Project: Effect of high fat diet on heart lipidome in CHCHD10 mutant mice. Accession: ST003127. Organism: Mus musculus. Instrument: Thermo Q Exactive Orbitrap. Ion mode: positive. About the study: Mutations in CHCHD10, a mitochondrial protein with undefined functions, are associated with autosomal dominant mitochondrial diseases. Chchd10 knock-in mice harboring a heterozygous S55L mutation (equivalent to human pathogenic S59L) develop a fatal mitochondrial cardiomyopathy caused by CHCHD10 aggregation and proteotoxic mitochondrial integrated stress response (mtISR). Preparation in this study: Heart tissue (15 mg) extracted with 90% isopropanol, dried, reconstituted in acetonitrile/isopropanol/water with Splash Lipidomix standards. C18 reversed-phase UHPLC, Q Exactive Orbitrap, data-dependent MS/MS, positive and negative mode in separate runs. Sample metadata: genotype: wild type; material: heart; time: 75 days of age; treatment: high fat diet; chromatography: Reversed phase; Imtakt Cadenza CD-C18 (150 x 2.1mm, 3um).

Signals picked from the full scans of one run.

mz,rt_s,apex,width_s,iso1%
798.5642,634,3.7e5,14,44
354.4094,641,6.4e6,16,26
391.2842,641,1.1e6,53,26
413.2661,641,4.5e5,17,26
340.3938,642,5.1e6,14,25
806.5694,646,4.4e5,5,52
810.6007,646,4.1e5,5,50
326.3780,650,4.5e5,11,27
409.3286,650,3.6e5,11,26
567.3802,651,1.7e6,10,33
415.3350,651,7.8e5,10,25
927.5357,651,6.4e5,13,59
545.3984,652,1.3e6,10,35
593.3958,653,4.6e6,11,35
571.4140,653,4.0e6,10,37
441.3507,653,1.9e6,10,27
609.3696,653,8.9e5,11,36
553.4034,653,5.2e5,10,38
616.4723,653,4.8e5,10,42
949.5177,653,4.4e5,15,50
416.3733,657,4.0e5,14,27
393.2975,658,7.1e5,14,25
580.4341,675,7.9e5,13,36
619.4117,675,7.1e5,10,36
597.4299,675,5.3e5,10,37
473.3181,676,2.1e6,11,32
574.4387,676,7.3e5,11,41
518.3761,676,4.4e5,10,32
411.3444,683,8.5e5,11,26
498.4517,686,3.8e5,12,33
942.5470,688,6.7e5,11,54
969.4841,688,6.6e5,12,50
599.5036,688,5.8e5,12,37
925.5203,690,3.1e6,12,51
947.5021,690,1.6e6,12,51
370.4044,716,5.8e5,20,27
856.5123,717,1.0e6,13,54
802.5373,732,3.7e5,14,55
300.2718,733,4.3e5,12,21
788.5431,737,5.3e5,14,48
